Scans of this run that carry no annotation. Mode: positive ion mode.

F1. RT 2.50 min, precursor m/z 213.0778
+++ (>30%): 161.0655,183.0799,205.0165,213.0795
++ (5-30%): 110.0142,136.0797,138.0344,139.0523,146.0428,147.0390,148.0568,152.0552,159.0461,160.0464,169.0158,172.9991,178.0519,179.0021,182.0604,189.0751,191.0657,202.9991

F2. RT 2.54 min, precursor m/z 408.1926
+++ (>30%): 349.1835,408.1919
++ (5-30%): 350.1860

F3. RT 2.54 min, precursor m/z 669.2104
+++ (>30%): 156.0125,271.0320,399.1837
++ (5-30%): 103.0394,147.0629,191.0913,272.0339,273.0302,353.1842,400.1891
+ (<5%): 103.0782,121.0881,133.0849,157.0133,158.0074,175.0963,192.1014,235.1184,279.1477

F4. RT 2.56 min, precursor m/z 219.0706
+++ (>30%): 190.0685,219.0707
++ (5-30%): 126.0449,139.0519,146.0431,155.0474,159.0499,161.0653,168.0538,181.0632
+ (<5%): 86.0906,115.0062,115.8747,133.0265,137.0337,139.0776,151.0311,176.0441,177.0523,186.0339,189.0436,191.0676

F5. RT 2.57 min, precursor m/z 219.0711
+++ (>30%): 190.0669,219.0706
++ (5-30%): 126.0475,139.0539,146.0442,155.0455,159.0492,161.0651,168.0546,181.0613
+ (<5%): 87.0423,110.0594,122.0380,133.0165,141.0478,143.1208,152.0594,158.0782,159.0288,168.0230,177.0315,196.1120

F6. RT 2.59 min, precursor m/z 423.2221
+++ (>30%): 421.1680
++ (5-30%): 363.1621,423.2217
+ (<5%): 305.1573,364.1720

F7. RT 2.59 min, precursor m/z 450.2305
+++ (>30%): 450.2296
++ (5-30%): 103.0409,120.0817,150.0923,151.0960,158.0931,198.1433,243.0938,258.1008,263.1448,275.1746,287.1435,305.1603,325.1633,349.4131,363.1650,387.2074,400.1937,425.1527,430.1895,434.1932,448.2377

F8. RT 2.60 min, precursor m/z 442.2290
+++ (>30%): 439.2425,440.2442
++ (5-30%): 89.0590,235.0910,438.2389,442.2298
+ (<5%): 98.0940,103.0401,114.9734,121.8538,126.0904,137.8895,229.1552,323.1773,337.0961,363.1964,381.1238,412.2855,415.2434,424.1651,427.2039,434.2155

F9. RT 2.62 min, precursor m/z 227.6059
+++ (>30%): 145.0173,161.0655,163.0290,183.0769,189.0462,205.0916,207.0550
++ (5-30%): 89.0581,118.9995,126.0463,139.0538,143.0020,146.0225,148.0560,174.0731,181.0411,205.0316,206.0959,215.0605,225.0688
+ (<5%): 171.0346,226.0703

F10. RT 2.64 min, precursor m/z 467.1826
+++ (>30%): 465.1947,467.1826
++ (5-30%): 233.0695,407.1884
+ (<5%): 145.0205,189.0448,207.0533,251.0795,277.0970,291.1103,321.1246,335.1378,349.1814,365.1486,408.1903,409.1812

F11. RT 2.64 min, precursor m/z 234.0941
+++ (>30%): 234.0940
++ (5-30%): 139.0520,146.0430,161.0653,174.0736,183.0781,205.0904
+ (<5%): 126.0440,145.0165,148.0575,152.0573,162.0652,163.0284,168.0551,177.0580,181.0642,189.0452,190.0709,196.0877,203.0671,207.0538,212.0845

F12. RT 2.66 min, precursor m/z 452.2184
+++ (>30%): 393.2099,452.2186
++ (5-30%): 394.2120

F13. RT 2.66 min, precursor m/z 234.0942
+++ (>30%): 234.0943
++ (5-30%): 139.0525,161.0663,181.0609,183.0785,189.0425,205.0915
+ (<5%): 103.0378,126.0435,141.0476,145.0175,148.0602,152.0602,155.0469,159.0485,160.0656,168.0556,174.0738,177.0434,205.0148,207.0546,212.0848

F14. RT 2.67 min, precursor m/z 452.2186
+++ (>30%): 393.2105,452.2182
++ (5-30%): 394.2141

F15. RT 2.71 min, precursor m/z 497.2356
+++ (>30%): 497.2364
+ (<5%): 89.0613,128.0783,133.0881,151.9996,176.0830,179.0973,189.1259,211.1197,223.0553,251.0832,277.0953,318.1481,385.6594,437.2311,451.7024,463.2523,466.4976,488.5288,494.7677,495.2470,495.2953

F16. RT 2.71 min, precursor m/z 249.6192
+++ (>30%): 183.0776,189.0440,205.0908,207.0545,227.1046,233.0698
++ (5-30%): 139.0520,145.0176,148.0571,161.0655,163.0284,174.0706,196.0885,231.0544
+ (<5%): 126.0453,142.9986,178.2077,205.0422,218.0956,225.0654,228.1102,234.0714

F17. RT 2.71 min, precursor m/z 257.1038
+++ (>30%): 147.0379,257.1036
++ (5-30%): 89.0607,138.0338,142.9543,160.0467,160.9861,181.0629,182.0609,204.0688,205.0170,213.0746,222.0219,226.0868,231.0314,234.0919,235.0888,249.0399
+ (<5%): 133.0897,147.1156,179.0058,233.0455

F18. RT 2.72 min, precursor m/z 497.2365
+++ (>30%): 495.2412
++ (5-30%): 437.2356,497.2368
+ (<5%): 438.2382

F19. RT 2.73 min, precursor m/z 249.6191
+++ (>30%): 161.0642,189.0453,205.0912,207.0544,227.1047,233.0708
++ (5-30%): 126.0462,139.0510,145.0179,163.0284,174.0727,181.0396,183.0772,196.0833,218.1026,228.1043
+ (<5%): 89.0602,146.0268,161.0897,205.0321,231.0526,237.0638

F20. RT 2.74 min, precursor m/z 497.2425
+++ (>30%): 495.2417
++ (5-30%): 437.2366,497.2441
+ (<5%): 438.2402

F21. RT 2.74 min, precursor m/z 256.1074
+++ (>30%): 256.1074
++ (5-30%): 139.0519,146.0417,152.0587,161.0654,168.0551,174.0720,183.0787,196.0857,205.0919,207.0557,227.1053
+ (<5%): 145.0171,147.0388,160.0533,163.0280,181.0641,182.0589,189.0454,203.0762,233.0705,234.0937

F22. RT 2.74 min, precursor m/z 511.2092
+++ (>30%): 511.2099
++ (5-30%): 509.2188
+ (<5%): 145.0155,163.0240,177.0457,189.0431,207.0544,233.0688,245.0765,247.0892,251.0822,252.0820,259.0891,265.1021,277.0966,291.1185,303.1116,393.2136,409.1754,451.2140,453.1901,467.2144

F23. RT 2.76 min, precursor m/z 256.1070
+++ (>30%): 256.1072
++ (5-30%): 146.0423,152.0598,159.0513,161.0650,174.0734,183.0788,189.0415,196.0871,205.0921,207.0572,227.1035,234.0939
+ (<5%): 139.0505,145.0161,148.0581,163.0293,181.0652,203.0757,221.0694,225.0864,233.0687

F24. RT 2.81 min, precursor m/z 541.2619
+++ (>30%): 539.2684,541.2619
++ (5-30%): 481.2648
+ (<5%): 271.1346,482.2656

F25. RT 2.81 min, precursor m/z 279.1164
+++ (>30%): 138.0327,147.0386,182.0580,279.1185
++ (5-30%): 89.0610,120.0819,125.0262,146.0406,148.0387,160.0450,160.9933,178.9997,204.0715,205.0164,205.0878,219.0352,223.0259,226.0871,235.0892,249.0406,257.1008,261.1188

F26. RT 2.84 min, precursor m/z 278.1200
+++ (>30%): 278.1198
++ (5-30%): 139.0517,145.0171,146.0440,147.0392,152.0602,159.0496,161.0662,168.0559,174.0736,181.0625,183.0770,189.0432,205.0913,207.0530,225.0860,227.1054,233.0693,249.1157
+ (<5%): 138.0324,155.0468,256.1053

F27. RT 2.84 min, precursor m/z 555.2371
+++ (>30%): 553.2463,555.2394
++ (5-30%): 437.2347,495.2401
+ (<5%): 496.2451

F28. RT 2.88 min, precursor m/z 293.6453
+++ (>30%): 145.0173,189.0433,207.0544,233.0694,249.1169,251.0800,271.1305,277.0965
++ (5-30%): 89.0605,139.0530,161.0660,163.0291,174.0722,181.0392,183.0796,196.0846,205.0906,218.0993,227.1047,240.1169,259.0842,278.0991

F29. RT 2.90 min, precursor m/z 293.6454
+++ (>30%): 145.0180,163.0307,189.0438,233.0708,249.1180,251.0802,271.1318,277.0959
++ (5-30%): 89.0595,139.0535,161.0660,174.0744,181.0408,183.0781,196.0900,205.0957,207.0530,218.0999,225.0632,227.1028,240.1101,252.0835

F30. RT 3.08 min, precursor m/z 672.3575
+++ (>30%): 613.3402,672.3493
++ (5-30%): 614.3440
+ (<5%): 615.3479,669.3992

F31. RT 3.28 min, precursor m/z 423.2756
+++ (>30%): 89.0603,133.0858,177.1141
++ (5-30%): 80.0553,102.0681,103.0398,124.0788,144.0748,166.0909,188.1047,199.1259,210.1181,221.1404,232.1290,243.1523,265.1671,406.2505,406.7509,414.7649,415.2597,417.2366,421.2188

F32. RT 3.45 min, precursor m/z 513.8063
+++ (>30%): 89.0607,133.0863,177.1122,502.8140,505.2934,505.7959
++ (5-30%): 134.0895,144.0776,166.0889,188.1034,199.1290,210.1171,221.1386,232.1302,243.1495,254.1434,265.1675,494.8033,503.3159,506.3008,511.3282,513.8040

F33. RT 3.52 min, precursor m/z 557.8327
+++ (>30%): 89.0605,133.0870,177.1122,546.8423,547.3420,549.3247,555.8555,557.8311
++ (5-30%): 87.0454,102.0675,144.0784,166.0905,188.1056,199.1281,210.1151,221.1399,232.1295,254.1442,538.3291,549.8281,550.3240,555.3577

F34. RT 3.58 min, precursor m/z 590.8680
+++ (>30%): 89.0606,133.0859,177.1126,221.1405,589.3170
++ (5-30%): 87.0452,102.0696,117.0899,124.0831,131.0743,166.0920,175.0970,188.1025,199.1271,222.1442,243.1527,254.1439,265.1634,353.2191,582.3599,587.8369,590.8647

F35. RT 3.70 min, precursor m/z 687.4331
+++ (>30%): 89.0605,133.0858,177.1130,678.9160,687.4337
++ (5-30%): 87.0449,102.0695,144.0774,210.1204,221.1389,276.1588,295.6891,679.4235,679.9285,681.3987,681.9030,685.3625,685.8430
+ (<5%): 131.0740,219.1343,265.1646,680.9363

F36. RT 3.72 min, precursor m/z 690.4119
+++ (>30%): 89.0608,133.0855,177.1118,687.4352,687.9346,690.4104
++ (5-30%): 79.0558,87.0454,103.0385,126.0905,131.0682,134.0892,188.1039,199.1268,221.1385,243.1515,287.1795,678.9218,679.4202,681.4014,681.9091,688.4384

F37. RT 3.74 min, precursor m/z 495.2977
+++ (>30%): 396.3259,414.3369
++ (5-30%): 397.3299,415.3404,416.3418,495.2979
+ (<5%): 398.3331

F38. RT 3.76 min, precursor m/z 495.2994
+++ (>30%): 396.3266,414.3374
++ (5-30%): 89.0593,133.0867,177.1129,397.3314,415.3388,495.2971
+ (<5%): 124.0788,144.0777,155.1004,166.0904,188.1045,199.1274,210.1150,221.1375,254.1460,398.3312,492.2786,493.2766

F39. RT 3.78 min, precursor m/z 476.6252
+++ (>30%): 89.0610,124.0815,133.0870,177.1126
++ (5-30%): 80.0559,87.0428,102.0666,111.0752,134.0889,147.0648,155.0959,164.1077,168.1086,180.1046,183.1098,188.0723,199.1257,221.1410,353.2257,414.1836,461.2542,461.2924

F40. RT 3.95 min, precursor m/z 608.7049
+++ (>30%): 180.1022,303.1695
++ (5-30%): 89.0600,124.0780,133.0858,155.1004,164.0701,177.1129,181.1044,182.0805,221.1397,243.1514,304.1728,482.2299,484.2446
+ (<5%): 80.0542,102.0687,117.0909,166.0868,168.1050,199.1266,287.1378

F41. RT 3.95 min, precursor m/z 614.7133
+++ (>30%): 89.0596,102.0697,133.0854,144.0783,177.1133,180.1020,221.1408
++ (5-30%): 80.0560,124.0793,131.0675,134.0920,146.0932,155.0984,181.1048,199.1273,239.1403,243.1501,254.1448,265.1661,304.1801,309.1859,611.3073

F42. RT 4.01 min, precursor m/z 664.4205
+++ (>30%): 89.0609,133.0870,155.0985,177.1144,199.1261,221.1406
++ (5-30%): 81.0726,82.0735,102.0688,124.0812,131.0683,146.0940,147.0836,166.0920,175.1202,219.1244,276.1596,294.1684,352.1686,635.0449,661.3545,662.0629

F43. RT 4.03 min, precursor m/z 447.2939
+++ (>30%): 447.2935
++ (5-30%): 428.3155
+ (<5%): 86.0976,99.0802,125.1108,128.0744,147.0958,169.1173,180.1026,181.0647,223.1113,242.1410,265.1368,349.2092,353.2119,389.2557,395.2965,427.3080,429.3265,430.2813,430.3273,445.2625

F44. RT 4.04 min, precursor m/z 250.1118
+++ (>30%): 182.0496,250.1114
++ (5-30%): 134.0443,165.0215,183.0527
+ (<5%): 137.0644,142.9577,148.0253,169.0531,176.1061,181.9577,182.0112,184.0445,187.1451,194.0473,195.0533,202.1200,208.0872,214.1356,219.0556,227.0943,232.1276

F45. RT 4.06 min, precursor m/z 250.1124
+++ (>30%): 182.0506,250.1110
++ (5-30%): 166.9978,176.0496,176.1450,183.0532,184.0441,194.0497,234.1320,242.8813
+ (<5%): 125.0945,134.0472,137.0567,138.9852,158.9805,161.0075,166.0316,167.0263,208.1283,218.8707,239.1143,241.1251

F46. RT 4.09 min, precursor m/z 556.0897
+++ (>30%): 89.0598,124.0826,133.0868,177.1146,188.1025
++ (5-30%): 80.0543,102.0687,108.0568,117.0895,146.0932,149.0903,168.0668,175.0979,199.1233,210.1200,232.1316,243.1543,281.1609,353.2191,375.1912,490.2895,503.3331

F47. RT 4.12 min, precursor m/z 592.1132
+++ (>30%): 89.0601,133.0870,177.1139,221.1379
++ (5-30%): 80.0557,87.0452,102.0673,115.0744,117.0901,124.0796,131.0717,146.0937,155.1008,175.0952,175.1109,190.1205,219.1219,276.1508,283.1748,461.3156,477.3241,589.3158

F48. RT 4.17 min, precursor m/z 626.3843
+++ (>30%): 623.0328,624.0336
++ (5-30%): 89.0611,102.0678,133.0864,155.1019,166.0891,177.1118,199.1288,210.1211,245.9364,274.9334,331.9500,394.9743,477.9901,541.0096,622.0248
+ (<5%): 123.0800,180.9747,276.1600,414.9828,602.9967

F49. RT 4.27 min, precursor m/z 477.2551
+++ (>30%): 345.2176
++ (5-30%): 81.0713,121.0665,122.0993,124.0818,129.0695,133.0888,168.0500,170.0588,184.0723,198.0573,206.0669,285.2015,310.1766,327.2019,346.2188,362.1670,369.1011,432.1552,459.2562,475.2164,477.2587

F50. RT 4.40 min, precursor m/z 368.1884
+++ (>30%): 368.1913
++ (5-30%): 132.0116,132.0909,135.0693,136.0907,138.1344,155.1144,167.0866,229.1605,253.1771,264.1794,308.1675,309.1702,311.1363,322.1806,330.1697,333.2092,334.2433,342.9919,366.1677,366.2187,366.2303

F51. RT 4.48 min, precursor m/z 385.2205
+++ (>30%): 385.2197
++ (5-30%): 121.1092,159.1224,348.2876,365.3179,383.1998
+ (<5%): 133.1057,153.1019,154.8666,167.0749,170.1553,181.0963,185.1394,189.1716,215.1846,232.2145,263.1180,311.1525,314.2096,333.6821,339.2079,383.3172

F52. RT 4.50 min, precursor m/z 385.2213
+++ (>30%): 385.2192
++ (5-30%): 147.9624,365.2876,365.3173,383.2775
+ (<5%): 83.0501,86.0998,121.1010,157.0979,170.0972,173.0929,187.0377,200.1123,247.1702,251.0198,257.1717,276.0510,307.1637,309.1293,327.2103,349.2794,383.1768

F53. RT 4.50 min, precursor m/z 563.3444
+++ (>30%): 561.3427,563.3507
++ (5-30%): 89.0576,90.0622,116.0701,144.0578,161.0472,180.0995,188.1039,217.0507,222.1465,244.1381,246.0768,261.1504,266.1428,280.1438,374.6975,392.2300,431.3303,480.2201,547.2800,560.3194

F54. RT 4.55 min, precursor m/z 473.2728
+++ (>30%): 473.2739
++ (5-30%): 107.0865,110.1045,147.1140,149.1305,174.1429,181.1034,189.1266,205.1591,213.1601,217.1613,235.1176,253.1343,298.1350,310.2490,415.2696,418.2813,426.1831,440.8001,459.2910,471.2567,471.2877

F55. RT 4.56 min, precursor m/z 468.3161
+++ (>30%): 155.1426
++ (5-30%): 103.0437,151.0977,155.1197,165.0923,171.0608,208.0810,220.0152,237.1456,241.1185,249.1547,302.1819,341.1825,348.2325,391.2794,431.2922,433.3016,435.3214,447.2833,465.2808,466.3301,468.3195

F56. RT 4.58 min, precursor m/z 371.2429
+++ (>30%): 371.2436
++ (5-30%): 85.0466,100.0459,110.0713,122.0705,128.0631,131.0715,151.0844,177.1551,199.0484,199.1322,248.1878,261.1864,275.1917,280.2566,283.1172,303.1895,310.1644,329.1889,353.2443,358.0139,369.1868

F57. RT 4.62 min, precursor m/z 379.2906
+++ (>30%): 361.2842,379.2958
++ (5-30%): 175.0767,203.1112,255.1804,273.1841,344.2578,362.2905,377.2792
+ (<5%): 119.0832,133.0692,151.0774,155.1439,161.0976,163.0772,171.1183,175.1099,191.1121,227.1946,328.1592,345.2599,363.2979

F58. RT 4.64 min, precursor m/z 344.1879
+++ (>30%): 344.1888
++ (5-30%): 80.0398,122.1063,133.1037,149.0959,157.1014,161.0205,161.1340,173.0847,180.1709,190.1633,195.1319,201.1017,209.1314,210.1397,235.1614,240.2344,242.1004,244.1714,265.1273,273.0658,298.1884

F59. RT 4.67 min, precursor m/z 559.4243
+++ (>30%): 117.0905,541.3930
++ (5-30%): 89.0614,102.0700,131.0658,175.0343,175.1308,233.1738,234.1747,275.1817,279.1466,291.2148,299.1919,307.0518,521.3441,527.4911,542.4083,543.4099,556.3525,557.3056,557.3662,559.4268

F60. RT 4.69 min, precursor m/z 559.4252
+++ (>30%): 117.0921,175.1324,233.1769,541.3945,542.4005,559.4244
++ (5-30%): 89.0602,99.0869,133.0849,176.1365,190.0874,233.0948,263.1741,273.1755,291.2102,342.1326,349.2595,459.3231,499.2760,543.3975,544.5753,557.3024

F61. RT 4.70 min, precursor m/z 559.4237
+++ (>30%): 117.0910,175.1333,233.1746,541.3948,542.3989,557.3190,559.4175
++ (5-30%): 89.0610,115.0745,170.1529,217.1255,236.1449,291.2195,349.2579,367.2699,370.7261,403.2463,515.7144,541.3032,551.1873,556.0134,557.3554

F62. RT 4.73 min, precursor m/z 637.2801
+++ (>30%): 311.2555,637.2771
++ (5-30%): 89.0590,124.0805,132.0678,155.0117,173.0976,201.1164,234.9727,242.2149,287.8420,295.6953,309.2404,312.2645,383.0479,446.3797,619.2618,619.4290,623.2383,629.3409,634.3763,634.4250

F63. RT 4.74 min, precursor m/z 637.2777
+++ (>30%): 311.2560
++ (5-30%): 117.0918,134.0862,150.0654,155.0140,155.1016,173.0214,177.1121,193.0519,199.1185,211.1605,225.1601,246.1125,246.2002,301.1558,309.0129,312.2602,345.1477,401.0549,631.9883,635.2799,635.3956

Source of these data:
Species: Homo sapiens
Instrument: maXis impact HD
Preparation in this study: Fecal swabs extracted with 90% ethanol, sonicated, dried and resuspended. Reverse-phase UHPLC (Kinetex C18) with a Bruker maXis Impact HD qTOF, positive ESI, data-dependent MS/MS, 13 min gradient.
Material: stool (fecal swab)
Method: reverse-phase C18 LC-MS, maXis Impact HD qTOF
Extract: 90% ethanol-water
Dataset: American Gut Phase 1 - Metabolomics
MassIVE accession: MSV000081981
